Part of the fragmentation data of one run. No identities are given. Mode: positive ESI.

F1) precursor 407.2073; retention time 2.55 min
very strong [>50%]: 360.141
strong [20-50%]: 361.222
weak [<5%]: 362.174

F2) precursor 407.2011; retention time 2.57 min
very strong [>50%]: 360.114
strong [20-50%]: 361.200
weak [<5%]: 362.257

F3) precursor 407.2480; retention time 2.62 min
very strong [>50%]: 360.123
strong [20-50%]: 361.131
weak [<5%]: 362.205

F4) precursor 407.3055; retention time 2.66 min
very strong [>50%]: 360.197
strong [20-50%]: 361.147

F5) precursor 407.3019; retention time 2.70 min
very strong [>50%]: 360.107
strong [20-50%]: 361.206
weak [<5%]: 362.205

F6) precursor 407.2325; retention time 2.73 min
very strong [>50%]: 360.158
strong [20-50%]: 361.147
weak [<5%]: 362.196

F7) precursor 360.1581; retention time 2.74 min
very strong [>50%]: 137.016; 169.184

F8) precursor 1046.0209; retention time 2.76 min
very strong [>50%]: 338.152; 384.071
medium [5-20%]: 321.223; 663.165

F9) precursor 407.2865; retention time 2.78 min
very strong [>50%]: 360.218
strong [20-50%]: 361.173
weak [<5%]: 362.141

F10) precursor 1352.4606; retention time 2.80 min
very strong [>50%]: 1037.268
strong [20-50%]: 354.932; 428.996; 739.275; 1038.344
medium [5-20%]: 340.913; 429.961; 443.056; 459.189; 502.808; 556.712; 630.991; 740.310; 1053.594

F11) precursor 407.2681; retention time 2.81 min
very strong [>50%]: 360.167
strong [20-50%]: 361.204
weak [<5%]: 362.219

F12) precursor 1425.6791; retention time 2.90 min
very strong [>50%]: 354.905; 428.914
strong [20-50%]: 340.879; 355.968; 429.917; 502.778
medium [5-20%]: 280.949; 324.772; 341.934; 356.933; 430.832; 503.833; 504.830; 1406.274

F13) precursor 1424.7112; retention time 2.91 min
very strong [>50%]: 354.960; 428.817
strong [20-50%]: 340.856; 429.911; 502.884
medium [5-20%]: 280.990; 324.895; 326.813; 341.877; 355.930; 430.991; 503.879; 576.682
weak [<5%]: 356.902

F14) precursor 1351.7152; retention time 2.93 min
very strong [>50%]: 354.937; 428.896
strong [20-50%]: 280.943; 340.945; 355.942; 429.831; 502.827
medium [5-20%]: 281.986; 324.851; 341.848; 356.899; 430.888; 503.846; 504.880

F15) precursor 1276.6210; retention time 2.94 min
very strong [>50%]: 354.935; 428.871
strong [20-50%]: 280.973; 340.855; 355.898; 429.921; 502.875
medium [5-20%]: 266.931; 281.993; 324.904; 357.009; 430.963; 503.870; 576.625

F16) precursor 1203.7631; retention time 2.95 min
very strong [>50%]: 281.020; 354.921; 428.853
strong [20-50%]: 340.909; 355.880; 429.964; 502.904
medium [5-20%]: 266.902; 281.978; 324.900; 356.939; 430.953; 503.820; 1184.433

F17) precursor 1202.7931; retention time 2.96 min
very strong [>50%]: 354.910; 428.848
strong [20-50%]: 280.939; 340.806; 429.944; 502.851
medium [5-20%]: 266.781; 281.946; 324.872; 341.918; 355.895; 430.922; 503.753; 1184.363

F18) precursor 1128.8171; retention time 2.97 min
very strong [>50%]: 354.960; 428.855
strong [20-50%]: 280.910; 340.889; 355.934; 429.920; 502.799
medium [5-20%]: 266.923; 324.872; 341.836; 356.937; 430.976; 503.865; 1110.347

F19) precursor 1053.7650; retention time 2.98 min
very strong [>50%]: 280.925; 354.883
strong [20-50%]: 355.887; 428.979; 502.817
medium [5-20%]: 266.815; 281.955; 340.892; 429.999; 503.752; 576.625; 1036.496
weak [<5%]: 248.900; 324.875

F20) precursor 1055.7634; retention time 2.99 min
very strong [>50%]: 280.942; 354.885
strong [20-50%]: 355.971; 428.907; 502.867
medium [5-20%]: 266.855; 281.884; 340.890; 357.015; 429.899; 430.832; 503.812; 504.792; 1036.711

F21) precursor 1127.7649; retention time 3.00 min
very strong [>50%]: 354.848; 428.849
strong [20-50%]: 280.928; 340.917; 429.844; 502.791
medium [5-20%]: 266.817; 281.958; 324.785; 341.972; 356.020; 503.779; 1110.398; 1111.444

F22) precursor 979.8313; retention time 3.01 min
very strong [>50%]: 280.900; 428.901; 502.721
strong [20-50%]: 340.880; 354.928; 429.931; 503.820
medium [5-20%]: 248.912; 265.014; 281.936; 324.854; 341.889; 355.992; 962.441

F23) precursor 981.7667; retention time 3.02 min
very strong [>50%]: 280.993; 428.971; 502.816
strong [20-50%]: 340.911; 354.863; 429.890; 503.839
medium [5-20%]: 281.932; 282.918; 341.959; 355.944; 430.932; 504.865; 962.458

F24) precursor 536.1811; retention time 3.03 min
very strong [>50%]: 444.133
strong [20-50%]: 467.122
medium [5-20%]: 209.100; 281.011; 346.105; 387.090; 399.192; 425.181; 442.175; 445.106; 454.233; 468.174; 518.907; 521.246

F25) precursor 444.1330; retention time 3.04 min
very strong [>50%]: 375.058
strong [20-50%]: 269.124; 350.042
medium [5-20%]: 171.156; 173.084; 175.033; 185.079; 210.936; 225.174; 244.111; 267.149; 333.227; 337.995; 376.166

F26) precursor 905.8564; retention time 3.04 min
very strong [>50%]: 354.946; 428.819
strong [20-50%]: 340.912; 429.835
medium [5-20%]: 266.856; 280.910; 341.996; 355.942; 502.855; 888.466
weak [<5%]: 324.784; 889.483

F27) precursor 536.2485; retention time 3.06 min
very strong [>50%]: 444.181
strong [20-50%]: 445.137; 467.106; 518.839
medium [5-20%]: 208.985; 280.843; 346.090; 375.173; 387.182; 399.158; 454.180; 468.205; 502.759; 519.793

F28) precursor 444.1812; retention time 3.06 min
very strong [>50%]: 375.009
strong [20-50%]: 175.049; 211.024; 267.100; 269.019; 338.055; 350.082
medium [5-20%]: 173.108; 183.107; 185.063; 225.123; 333.159; 351.258; 376.196

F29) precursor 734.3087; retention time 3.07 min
very strong [>50%]: 717.187
strong [20-50%]: 373.083
medium [5-20%]: 186.975; 227.126; 345.298; 531.200; 567.130; 635.319; 715.450; 718.393
weak [<5%]: 219.064; 344.666; 499.172; 699.389

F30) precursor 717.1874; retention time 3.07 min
very strong [>50%]: 531.324; 717.195
strong [20-50%]: 186.982; 227.035; 343.254; 345.201; 372.959; 525.137; 567.255; 593.365; 635.232; 699.189
medium [5-20%]: 621.150; 661.344

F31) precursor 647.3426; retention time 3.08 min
very strong [>50%]: 441.106
strong [20-50%]: 442.151; 591.180
medium [5-20%]: 347.099; 385.080; 592.099; 593.210
weak [<5%]: 386.168; 443.186

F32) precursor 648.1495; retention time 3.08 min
very strong [>50%]: 441.054
strong [20-50%]: 442.080; 591.170
medium [5-20%]: 385.183; 592.269

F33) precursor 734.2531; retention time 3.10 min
very strong [>50%]: 372.997; 717.309
strong [20-50%]: 716.614
medium [5-20%]: 186.933; 227.089; 343.218; 345.270; 531.317; 567.289; 635.243; 715.353
weak [<5%]: 431.052; 499.130; 699.413

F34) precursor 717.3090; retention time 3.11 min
very strong [>50%]: 186.957; 227.055; 343.197; 345.199; 373.125; 531.205; 635.381; 699.319
strong [20-50%]: 205.213; 219.147; 499.326; 607.223; 621.303; 661.146

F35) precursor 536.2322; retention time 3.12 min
very strong [>50%]: 444.202; 518.810
strong [20-50%]: 280.941; 467.121; 502.774; 519.823
medium [5-20%]: 281.949; 387.128; 399.200; 445.156; 454.156; 468.099; 503.831; 521.183

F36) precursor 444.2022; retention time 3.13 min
very strong [>50%]: 375.169
strong [20-50%]: 175.058; 211.156; 267.171; 269.104; 350.190; 376.092
medium [5-20%]: 159.088; 173.138; 182.976; 197.142; 255.206; 338.212; 351.132

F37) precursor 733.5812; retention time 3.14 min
very strong [>50%]: 717.266
strong [20-50%]: 373.032; 715.397; 716.612
medium [5-20%]: 186.979; 227.051; 342.956; 345.272; 431.187; 499.055; 531.265; 567.202; 635.294; 699.280

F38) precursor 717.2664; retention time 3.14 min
very strong [>50%]: 187.102; 227.051; 343.287; 373.073; 531.235; 635.127; 699.320
strong [20-50%]: 177.074; 203.154; 219.112; 345.121; 567.192; 607.124; 715.438

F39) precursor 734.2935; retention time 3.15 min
very strong [>50%]: 373.023; 717.335
medium [5-20%]: 187.062; 227.042; 343.273; 345.187; 531.272; 567.208; 635.203; 699.336; 715.386; 716.552
weak [<5%]: 431.076; 718.423

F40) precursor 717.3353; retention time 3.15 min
very strong [>50%]: 717.332
strong [20-50%]: 187.044; 373.063; 531.316; 635.266; 699.372; 715.434
medium [5-20%]: 177.147; 227.127; 343.129; 345.330; 497.112; 567.267; 698.356

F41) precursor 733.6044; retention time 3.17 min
very strong [>50%]: 717.153
strong [20-50%]: 373.097; 715.410
medium [5-20%]: 187.074; 227.110; 343.197; 531.229; 567.086; 635.298; 731.323
weak [<5%]: 345.235; 431.131; 499.200; 699.255

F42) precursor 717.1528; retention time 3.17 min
very strong [>50%]: 187.037; 227.061; 343.215; 373.190; 531.346
strong [20-50%]: 205.081; 345.111; 435.097; 525.222; 593.198; 607.132; 635.469; 699.262; 715.461

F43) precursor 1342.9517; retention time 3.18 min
very strong [>50%]: 663.237; 1324.966
strong [20-50%]: 679.978; 1326.068
medium [5-20%]: 495.089; 551.182; 607.109; 664.168; 681.000
weak [<5%]: 608.154

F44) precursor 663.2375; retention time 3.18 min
very strong [>50%]: 607.150
medium [5-20%]: 551.091; 608.133
weak [<5%]: 552.153

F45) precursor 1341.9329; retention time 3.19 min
very strong [>50%]: 663.092; 1325.070
medium [5-20%]: 495.061; 551.142; 607.138; 680.101; 1324.365
weak [<5%]: 679.237

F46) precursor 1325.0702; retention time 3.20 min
very strong [>50%]: 663.157
strong [20-50%]: 495.062; 551.138; 607.091

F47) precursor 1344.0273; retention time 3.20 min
very strong [>50%]: 663.119; 1324.998; 1325.997
strong [20-50%]: 664.220; 679.973
medium [5-20%]: 551.124; 607.233; 680.964; 1324.385; 1327.140
weak [<5%]: 495.135; 608.136; 679.351

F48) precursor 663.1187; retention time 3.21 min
very strong [>50%]: 607.111
strong [20-50%]: 608.174
medium [5-20%]: 551.129; 552.162

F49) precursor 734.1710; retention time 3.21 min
very strong [>50%]: 717.305
strong [20-50%]: 373.057
medium [5-20%]: 187.055; 227.042; 343.150; 345.221; 431.230; 531.254; 567.156; 635.256; 699.306; 715.430; 716.546; 732.401

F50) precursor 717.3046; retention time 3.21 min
very strong [>50%]: 186.996; 343.183; 717.299
strong [20-50%]: 226.996; 345.250; 373.169; 525.077; 531.367; 621.176; 699.322
medium [5-20%]: 215.143; 435.102; 567.229; 635.108

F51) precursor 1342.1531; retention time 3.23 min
very strong [>50%]: 663.146; 1324.996
strong [20-50%]: 679.889
medium [5-20%]: 495.112; 551.214; 607.085

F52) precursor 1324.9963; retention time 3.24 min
very strong [>50%]: 663.138
strong [20-50%]: 495.053; 551.119; 607.087
weak [<5%]: 439.100

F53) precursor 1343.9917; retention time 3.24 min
very strong [>50%]: 663.137; 1325.028; 1325.981
strong [20-50%]: 664.138; 679.960
medium [5-20%]: 551.110; 607.129; 608.189; 680.975; 1327.012
weak [<5%]: 495.103

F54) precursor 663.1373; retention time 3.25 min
very strong [>50%]: 607.119
strong [20-50%]: 608.092
medium [5-20%]: 551.099; 552.173

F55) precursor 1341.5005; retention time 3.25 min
very strong [>50%]: 663.194; 1325.074
medium [5-20%]: 551.095; 607.109; 675.614; 679.835
weak [<5%]: 495.158; 676.466

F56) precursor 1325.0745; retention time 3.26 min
very strong [>50%]: 663.151
strong [20-50%]: 495.180; 551.143; 607.113

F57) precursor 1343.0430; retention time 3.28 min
very strong [>50%]: 663.107; 1324.940; 1325.996
strong [20-50%]: 664.187; 680.016
medium [5-20%]: 551.127; 607.187; 681.022
weak [<5%]: 495.110; 608.270

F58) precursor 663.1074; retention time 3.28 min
very strong [>50%]: 607.057
medium [5-20%]: 551.164; 608.138

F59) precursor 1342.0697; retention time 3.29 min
very strong [>50%]: 663.099; 1324.988
medium [5-20%]: 551.047; 607.160; 679.968
weak [<5%]: 495.058

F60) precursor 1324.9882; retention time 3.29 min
very strong [>50%]: 663.142
strong [20-50%]: 495.113; 551.156; 607.175

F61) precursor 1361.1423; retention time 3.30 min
very strong [>50%]: 699.371
strong [20-50%]: 419.231
medium [5-20%]: 401.241; 420.242; 697.315

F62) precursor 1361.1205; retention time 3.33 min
very strong [>50%]: 419.210; 699.365
medium [5-20%]: 401.348; 420.177; 663.286; 695.032; 696.170; 697.242
weak [<5%]: 1080.993

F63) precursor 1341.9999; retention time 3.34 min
very strong [>50%]: 663.130; 1324.981
medium [5-20%]: 551.234; 607.070; 679.976
weak [<5%]: 495.146; 676.525

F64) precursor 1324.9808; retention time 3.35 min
very strong [>50%]: 663.044
strong [20-50%]: 495.160; 551.123; 607.162
weak [<5%]: 439.149

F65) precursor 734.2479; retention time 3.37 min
very strong [>50%]: 715.420; 716.490; 717.271
strong [20-50%]: 732.305
medium [5-20%]: 186.939; 226.981; 308.984; 309.977; 373.098; 499.194; 531.276; 714.393
weak [<5%]: 431.244; 567.241

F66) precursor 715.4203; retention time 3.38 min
very strong [>50%]: 187.000; 226.866; 565.144; 633.216; 673.422
strong [20-50%]: 265.069; 343.182; 421.317; 529.212; 531.374; 539.213; 541.317; 591.202; 635.339

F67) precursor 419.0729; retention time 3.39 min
very strong [>50%]: 126.937; 148.881; 274.829
strong [20-50%]: 120.982; 292.968
medium [5-20%]: 85.034; 128.073; 138.977; 166.938; 274.132; 275.861; 294.009; 401.188; 403.095

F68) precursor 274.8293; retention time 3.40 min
very strong [>50%]: 126.942; 148.981

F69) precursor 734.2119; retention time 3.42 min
very strong [>50%]: 715.421; 717.231
strong [20-50%]: 716.302
medium [5-20%]: 187.033; 227.030; 309.003; 310.000; 373.073; 714.464; 732.247
weak [<5%]: 225.055; 531.250; 567.236; 635.324

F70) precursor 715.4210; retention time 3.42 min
very strong [>50%]: 187.033; 226.876; 529.337
strong [20-50%]: 255.056; 266.986; 319.138; 523.273; 541.311; 565.072; 577.344; 578.947; 633.094; 659.274; 697.463

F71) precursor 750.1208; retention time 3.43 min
very strong [>50%]: 715.122
medium [5-20%]: 716.173; 731.240; 732.270; 733.212
weak [<5%]: 283.138; 748.434

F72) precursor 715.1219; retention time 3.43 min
very strong [>50%]: 224.977; 226.997; 541.240; 563.283; 565.099; 633.184; 697.343; 700.335
strong [20-50%]: 187.028; 265.032; 579.224; 591.190; 631.362; 659.235

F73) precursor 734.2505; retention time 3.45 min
very strong [>50%]: 715.228; 716.210; 717.269
medium [5-20%]: 187.028; 226.986; 308.980; 309.975; 373.058; 732.363
weak [<5%]: 225.122; 497.164; 529.341; 567.225; 635.320

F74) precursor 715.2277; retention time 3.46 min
very strong [>50%]: 187.020; 227.035; 591.201; 633.255
strong [20-50%]: 265.093; 266.981; 295.224; 319.034; 497.207; 529.409; 541.418; 605.081; 634.340; 697.386

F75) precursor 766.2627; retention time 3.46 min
very strong [>50%]: 731.113; 749.208
strong [20-50%]: 256.955; 713.170; 748.390; 750.195
medium [5-20%]: 189.016; 240.922; 283.203; 599.062; 715.249; 732.218; 747.171; 764.100

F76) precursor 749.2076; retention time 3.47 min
very strong [>50%]: 731.345
strong [20-50%]: 285.024; 323.220; 325.211; 543.316; 667.326; 713.188; 729.511; 730.670; 732.451; 747.340
medium [5-20%]: 227.235; 367.357; 475.299

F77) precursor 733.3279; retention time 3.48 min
very strong [>50%]: 715.166
strong [20-50%]: 308.984; 716.250
medium [5-20%]: 227.060; 249.164; 310.060; 713.243; 717.255; 731.310
weak [<5%]: 187.075; 224.989; 267.030; 291.068; 373.091

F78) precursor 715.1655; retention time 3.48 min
very strong [>50%]: 713.276
strong [20-50%]: 187.102; 227.074; 321.231; 497.134; 529.299; 633.215; 697.405
medium [5-20%]: 295.082; 431.134; 541.264; 563.305; 565.316; 579.278

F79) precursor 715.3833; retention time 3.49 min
very strong [>50%]: 186.997; 225.029; 226.936; 697.331; 713.210
strong [20-50%]: 265.015; 523.200; 529.263; 541.282; 565.183; 591.104; 605.215; 633.051; 696.200

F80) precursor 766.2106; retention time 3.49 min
very strong [>50%]: 731.312; 749.292
strong [20-50%]: 257.020; 750.367
medium [5-20%]: 189.003; 241.062; 283.095; 667.130; 713.259; 715.259; 732.268; 747.231; 748.095; 764.441

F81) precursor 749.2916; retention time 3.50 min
very strong [>50%]: 323.351; 713.309; 731.305; 732.372; 749.295
strong [20-50%]: 325.257; 493.186; 557.322; 729.320; 730.679; 747.227
medium [5-20%]: 491.351; 503.104; 599.376

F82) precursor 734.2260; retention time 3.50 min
very strong [>50%]: 715.302; 716.269; 717.279
medium [5-20%]: 187.071; 225.071; 227.064; 309.055; 310.026; 373.038; 714.407; 718.306; 732.302
weak [<5%]: 311.065; 635.312

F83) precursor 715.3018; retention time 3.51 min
very strong [>50%]: 715.295
strong [20-50%]: 187.045
medium [5-20%]: 227.129; 267.025; 295.082; 321.083; 529.417; 541.204; 565.152; 577.289; 619.170; 633.179; 697.371; 698.388

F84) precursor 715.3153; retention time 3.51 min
very strong [>50%]: 225.011; 227.014; 713.231
strong [20-50%]: 186.977; 264.928; 317.058; 529.244; 541.238; 565.232; 591.193; 633.191; 696.399; 697.249; 698.194

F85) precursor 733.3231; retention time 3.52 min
very strong [>50%]: 309.007; 715.227
strong [20-50%]: 716.336; 717.322; 731.316
medium [5-20%]: 187.106; 227.067; 249.153; 291.156; 310.031; 713.286; 714.406
weak [<5%]: 225.064; 496.991

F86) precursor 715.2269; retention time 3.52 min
very strong [>50%]: 713.259
strong [20-50%]: 187.050; 523.192; 697.024
medium [5-20%]: 227.103; 265.076; 295.069; 379.277; 497.165; 529.445; 541.343; 565.119; 631.228; 633.242

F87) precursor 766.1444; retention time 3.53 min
very strong [>50%]: 731.234; 749.257
strong [20-50%]: 256.933; 713.199; 715.208; 748.395; 750.186
medium [5-20%]: 189.013; 241.116; 251.013; 283.188; 543.206; 732.269; 764.249

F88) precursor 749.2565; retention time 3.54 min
very strong [>50%]: 731.268
strong [20-50%]: 323.162; 381.178; 543.266; 713.219; 732.313
medium [5-20%]: 173.091; 324.080; 325.224; 491.287; 493.450; 729.321; 730.440; 747.389

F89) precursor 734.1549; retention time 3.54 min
very strong [>50%]: 715.387; 717.249
strong [20-50%]: 716.327
medium [5-20%]: 187.058; 225.006; 226.999; 309.067; 310.017; 373.108; 635.294; 714.424; 732.367
weak [<5%]: 267.048; 567.159

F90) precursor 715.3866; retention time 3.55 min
very strong [>50%]: 187.093; 267.119; 697.611
strong [20-50%]: 212.969; 227.091; 255.149; 291.022; 295.112; 529.427; 541.358; 605.363; 633.177; 696.811; 699.150

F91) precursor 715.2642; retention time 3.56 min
very strong [>50%]: 187.091; 225.049; 227.055; 697.314; 713.169
strong [20-50%]: 317.097; 359.058; 523.260; 529.171; 541.285; 565.187; 591.261; 633.269; 696.245

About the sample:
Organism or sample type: Natranaeroarchaeum aerophilus
MS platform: LTQ XL
Study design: Intact polar lipids of halo(alkali)philic archaea from hypersaline lakes were profiled, one run per strain. The design is a survey of lipid composition across species, with no experimental treatment.
Sample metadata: material: archaeal biomass lipid extract; setting: hypersaline lake isolate
Dataset: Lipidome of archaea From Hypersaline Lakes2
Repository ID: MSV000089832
